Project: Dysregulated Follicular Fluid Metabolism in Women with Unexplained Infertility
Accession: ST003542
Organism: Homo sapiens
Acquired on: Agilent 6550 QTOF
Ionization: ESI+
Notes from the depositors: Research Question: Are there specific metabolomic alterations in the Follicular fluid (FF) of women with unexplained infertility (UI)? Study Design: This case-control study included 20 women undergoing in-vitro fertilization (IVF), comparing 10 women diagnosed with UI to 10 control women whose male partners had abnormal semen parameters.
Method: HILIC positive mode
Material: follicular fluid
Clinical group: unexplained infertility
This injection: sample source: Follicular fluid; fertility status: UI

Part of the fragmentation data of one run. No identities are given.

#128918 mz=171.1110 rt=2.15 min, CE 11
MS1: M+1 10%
m=112.074 i=20
m=126.077 i=12
m=127.082 i=2
m=141.101 i=7
m=152.068 i=3
m=153.100 i=2
m=158.061 i=100
m=159.064 i=9
m=160.057 i=6
m=167.121 i=2
m=168.136 i=3
m=171.111 i=27

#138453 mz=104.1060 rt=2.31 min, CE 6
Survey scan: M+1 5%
m=102.126 i=2
m=104.106 i=100

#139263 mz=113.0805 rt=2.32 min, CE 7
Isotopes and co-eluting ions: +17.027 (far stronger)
m=100.110 i=7
m=106.063 i=3
m=108.079 i=29
m=110.059 i=8
m=110.086 i=3
m=111.042 i=100
m=111.087 i=8
m=113.080 i=75

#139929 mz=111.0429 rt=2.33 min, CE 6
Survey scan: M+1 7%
m=100.110 i=8
m=101.118 i=3
m=102.053 i=2
m=108.079 i=42
m=109.083 i=7
m=111.043 i=100

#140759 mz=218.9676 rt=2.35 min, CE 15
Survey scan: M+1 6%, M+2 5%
m=104.067 i=2
m=108.078 i=3
m=122.093 i=5
m=125.069 i=2
m=134.094 i=11
m=139.011 i=9
m=141.101 i=3
m=144.065 i=2
m=145.086 i=5
m=146.095 i=4
m=147.100 i=2
m=158.096 i=2
m=160.110 i=26
m=161.042 i=2
m=162.126 i=3
m=172.130 i=6
m=175.109 i=2
m=189.103 i=2
m=200.141 i=2
m=202.105 i=3
m=212.112 i=2
m=214.251 i=3
m=217.102 i=4
m=217.168 i=100

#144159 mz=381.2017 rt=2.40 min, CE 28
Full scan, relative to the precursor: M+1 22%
m=104.106 i=100
m=105.109 i=5
m=130.108 i=3
m=133.084 i=2
m=149.020 i=2

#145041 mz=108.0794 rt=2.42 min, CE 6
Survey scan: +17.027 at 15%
m=105.109 i=100
m=106.111 i=8
m=108.080 i=7

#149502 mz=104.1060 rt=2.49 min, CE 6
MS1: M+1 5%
m=102.126 i=1
m=104.106 i=100

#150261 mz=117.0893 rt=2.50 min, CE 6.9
m=108.078 i=8
m=113.081 i=100
m=114.086 i=6
m=114.126 i=2
m=115.121 i=3

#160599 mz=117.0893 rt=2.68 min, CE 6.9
m=100.074 i=3
m=108.079 i=4
m=110.059 i=3
m=113.081 i=100
m=114.064 i=9
m=114.084 i=7
m=115.062 i=3
m=115.121 i=4

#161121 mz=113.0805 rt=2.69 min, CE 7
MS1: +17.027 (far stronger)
m=103.053 i=2
m=107.084 i=5
m=108.079 i=5
m=110.057 i=7
m=110.095 i=4
m=111.043 i=100
m=111.089 i=9
m=113.080 i=100

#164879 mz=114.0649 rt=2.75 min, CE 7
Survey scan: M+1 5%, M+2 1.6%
m=100.109 i=1
m=107.059 i=1
m=108.078 i=1
m=110.059 i=1
m=111.042 i=21
m=111.078 i=1
m=112.004 i=1
m=112.045 i=4
m=112.074 i=2
m=112.111 i=2
m=114.064 i=100

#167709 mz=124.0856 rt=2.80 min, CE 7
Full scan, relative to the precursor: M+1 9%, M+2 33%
m=107.060 i=2
m=107.084 i=3
m=108.078 i=5
m=110.059 i=2
m=113.080 i=100
m=114.085 i=7
m=121.075 i=3
m=122.094 i=14
m=124.085 i=77

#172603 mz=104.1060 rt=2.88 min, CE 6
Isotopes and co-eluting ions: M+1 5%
m=102.127 i=4
m=104.106 i=100

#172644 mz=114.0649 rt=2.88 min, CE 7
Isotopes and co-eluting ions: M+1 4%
m=111.042 i=2
m=114.065 i=100

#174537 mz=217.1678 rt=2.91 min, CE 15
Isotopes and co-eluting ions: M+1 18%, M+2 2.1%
m=114.065 i=100
m=115.067 i=6
m=160.110 i=3
m=217.167 i=13

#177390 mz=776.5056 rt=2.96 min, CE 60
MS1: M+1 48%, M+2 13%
m=112.894 i=4
m=114.064 i=100
m=115.068 i=4
m=136.046 i=6
m=138.905 i=5
m=140.902 i=4
m=164.918 i=11
m=184.071 i=7
m=196.863 i=7
m=198.859 i=7
m=200.857 i=6
m=254.820 i=8
m=256.818 i=8
m=258.815 i=3

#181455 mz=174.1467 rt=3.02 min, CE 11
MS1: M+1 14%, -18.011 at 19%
m=112.074 i=5
m=114.065 i=100
m=115.067 i=7
m=118.040 i=4
m=126.126 i=3
m=136.046 i=6
m=158.061 i=4
m=171.148 i=4
m=174.147 i=32

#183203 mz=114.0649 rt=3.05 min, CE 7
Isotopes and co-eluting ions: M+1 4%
m=111.043 i=1
m=114.065 i=100

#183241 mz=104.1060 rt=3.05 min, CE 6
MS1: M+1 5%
m=102.126 i=6
m=104.106 i=100

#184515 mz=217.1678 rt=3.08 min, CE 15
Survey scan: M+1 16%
m=114.065 i=100
m=115.068 i=4
m=217.167 i=3

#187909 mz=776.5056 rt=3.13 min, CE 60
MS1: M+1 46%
m=102.090 i=2
m=112.894 i=2
m=114.064 i=100
m=115.069 i=4
m=116.106 i=2
m=133.085 i=2
m=136.047 i=16
m=138.905 i=3
m=142.936 i=3
m=164.919 i=20
m=180.892 i=4
m=196.861 i=4
m=198.860 i=5
m=221.016 i=2
m=222.876 i=5
m=254.822 i=3
m=256.817 i=3
m=258.815 i=4

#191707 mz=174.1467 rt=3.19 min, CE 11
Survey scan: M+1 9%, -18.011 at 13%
m=112.074 i=4
m=114.065 i=100
m=115.068 i=5
m=136.046 i=8
m=158.061 i=3
m=171.148 i=3
m=174.146 i=37

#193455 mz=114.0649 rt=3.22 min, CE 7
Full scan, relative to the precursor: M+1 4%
m=114.065 i=100
m=114.105 i=4
m=114.123 i=4

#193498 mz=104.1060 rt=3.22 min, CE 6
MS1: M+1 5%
m=102.126 i=15
m=104.106 i=100

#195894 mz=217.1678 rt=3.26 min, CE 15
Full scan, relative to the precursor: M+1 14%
m=114.065 i=100
m=115.068 i=4
m=217.167 i=2

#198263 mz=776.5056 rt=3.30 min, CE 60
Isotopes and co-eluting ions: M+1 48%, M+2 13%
m=102.090 i=4
m=102.126 i=4
m=112.895 i=3
m=114.064 i=100
m=115.067 i=6
m=116.105 i=3
m=136.046 i=14
m=138.904 i=4
m=140.902 i=2
m=142.936 i=3
m=164.918 i=15
m=180.891 i=2
m=184.071 i=3
m=196.863 i=6
m=198.859 i=7
m=200.858 i=2
m=222.876 i=4
m=224.873 i=3
m=254.822 i=4
m=256.818 i=5
m=258.816 i=2
m=371.159 i=3

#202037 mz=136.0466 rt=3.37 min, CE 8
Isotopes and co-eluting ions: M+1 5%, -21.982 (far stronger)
m=100.071 i=2
m=100.113 i=10
m=101.115 i=3
m=103.954 i=36
m=107.087 i=3
m=108.052 i=2
m=108.077 i=20
m=110.032 i=3
m=111.045 i=2
m=112.083 i=2
m=113.027 i=4
m=114.087 i=5
m=118.040 i=9
m=119.045 i=8
m=121.097 i=7
m=125.104 i=6
m=126.087 i=9
m=126.123 i=3
m=132.113 i=2
m=133.028 i=7
m=133.074 i=35
m=134.069 i=75
m=134.114 i=13
m=136.046 i=100

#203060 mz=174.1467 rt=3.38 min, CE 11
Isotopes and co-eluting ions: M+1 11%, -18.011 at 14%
m=112.075 i=4
m=114.065 i=100
m=115.068 i=6
m=118.040 i=2
m=128.069 i=8
m=129.101 i=3
m=136.046 i=8
m=158.063 i=3
m=170.122 i=3
m=171.150 i=2
m=174.146 i=28

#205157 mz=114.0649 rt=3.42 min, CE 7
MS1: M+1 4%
m=111.041 i=1
m=114.065 i=100

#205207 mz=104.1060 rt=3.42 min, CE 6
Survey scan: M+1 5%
m=102.127 i=19
m=104.106 i=100

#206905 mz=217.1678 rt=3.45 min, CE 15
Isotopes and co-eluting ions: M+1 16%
m=114.065 i=100
m=115.067 i=5
m=217.167 i=6

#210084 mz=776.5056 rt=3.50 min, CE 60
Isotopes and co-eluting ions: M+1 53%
m=102.090 i=5
m=102.127 i=4
m=104.106 i=3
m=112.893 i=2
m=114.064 i=100
m=115.069 i=6
m=116.106 i=3
m=124.998 i=3
m=136.046 i=5
m=138.904 i=7
m=140.902 i=3
m=164.918 i=9
m=184.071 i=7
m=196.863 i=8
m=198.860 i=9
m=200.856 i=2
m=221.019 i=3
m=222.877 i=3
m=254.820 i=9
m=256.818 i=12
m=258.814 i=4
m=272.791 i=3
m=357.143 i=4

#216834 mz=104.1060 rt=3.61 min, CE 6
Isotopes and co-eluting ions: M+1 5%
m=102.126 i=23
m=104.106 i=100

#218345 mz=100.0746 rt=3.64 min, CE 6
m=100.021 i=6
m=100.074 i=100
m=100.111 i=21

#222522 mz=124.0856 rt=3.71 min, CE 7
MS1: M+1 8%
m=100.074 i=100
m=101.078 i=6
m=107.057 i=2
m=109.037 i=3
m=112.075 i=14
m=113.080 i=3
m=120.100 i=2
m=121.076 i=3
m=122.094 i=15
m=124.085 i=71

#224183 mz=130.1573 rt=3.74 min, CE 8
m=100.074 i=100
m=101.077 i=9
m=103.954 i=3
m=110.060 i=2
m=112.084 i=11
m=113.080 i=7
m=126.065 i=6
m=126.100 i=11
m=126.125 i=8
m=127.071 i=13
m=127.103 i=4
m=127.122 i=3
m=128.069 i=82
m=128.103 i=2
m=130.157 i=72

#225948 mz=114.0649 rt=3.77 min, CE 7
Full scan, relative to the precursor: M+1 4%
m=100.074 i=3
m=100.109 i=1
m=111.042 i=4
m=112.074 i=1
m=114.065 i=100

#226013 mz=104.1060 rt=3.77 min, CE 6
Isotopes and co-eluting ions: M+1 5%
m=102.126 i=27
m=104.106 i=100

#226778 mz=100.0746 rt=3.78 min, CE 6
m=100.018 i=1
m=100.075 i=100
m=100.110 i=23

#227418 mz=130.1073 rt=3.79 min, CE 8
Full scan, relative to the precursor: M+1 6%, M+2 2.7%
m=100.074 i=100
m=101.078 i=5
m=110.033 i=4
m=110.059 i=4
m=111.042 i=5
m=112.075 i=6
m=112.084 i=7
m=112.111 i=3
m=113.080 i=7
m=115.020 i=2
m=116.047 i=2
m=126.101 i=8
m=126.125 i=6
m=127.072 i=11
m=127.101 i=2
m=127.121 i=4
m=128.069 i=69
m=128.119 i=3
m=130.107 i=46

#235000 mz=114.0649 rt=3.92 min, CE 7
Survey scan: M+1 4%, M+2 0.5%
m=100.074 i=7
m=105.057 i=1
m=111.043 i=4
m=111.089 i=1
m=112.049 i=4
m=112.074 i=3
m=112.113 i=2
m=114.065 i=100

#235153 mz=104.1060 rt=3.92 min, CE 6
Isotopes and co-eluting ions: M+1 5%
m=102.126 i=42
m=104.106 i=100

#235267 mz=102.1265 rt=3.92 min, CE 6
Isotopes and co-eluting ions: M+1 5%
m=100.074 i=7
m=102.126 i=100

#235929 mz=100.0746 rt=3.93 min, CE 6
m=100.048 i=4
m=100.074 i=100
m=100.110 i=10

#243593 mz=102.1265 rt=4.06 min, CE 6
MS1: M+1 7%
m=100.074 i=5
m=100.111 i=2
m=102.126 i=100

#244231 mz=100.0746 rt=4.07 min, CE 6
m=100.042 i=1
m=100.075 i=100
m=100.111 i=25
m=100.131 i=1

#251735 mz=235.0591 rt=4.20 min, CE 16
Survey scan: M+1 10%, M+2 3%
m=100.074 i=13
m=108.041 i=12
m=124.084 i=26
m=130.156 i=9
m=131.987 i=10
m=142.157 i=42
m=148.085 i=13
m=148.107 i=9
m=178.027 i=13
m=184.076 i=9
m=186.104 i=8
m=186.218 i=36
m=189.113 i=9
m=196.074 i=13
m=199.095 i=10
m=214.092 i=11
m=216.080 i=14
m=217.050 i=10
m=224.159 i=10
m=225.102 i=17
m=230.065 i=9
m=230.109 i=9
m=230.136 i=22
m=231.088 i=13
m=232.072 i=10
m=233.076 i=11
m=233.162 i=9
m=235.059 i=100

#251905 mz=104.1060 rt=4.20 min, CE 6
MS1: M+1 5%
m=102.126 i=49
m=104.106 i=100

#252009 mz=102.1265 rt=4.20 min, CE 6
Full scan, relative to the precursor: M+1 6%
m=100.037 i=1
m=100.074 i=4
m=102.126 i=100

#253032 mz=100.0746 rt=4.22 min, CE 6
m=100.018 i=2
m=100.049 i=3
m=100.075 i=100
m=100.110 i=12
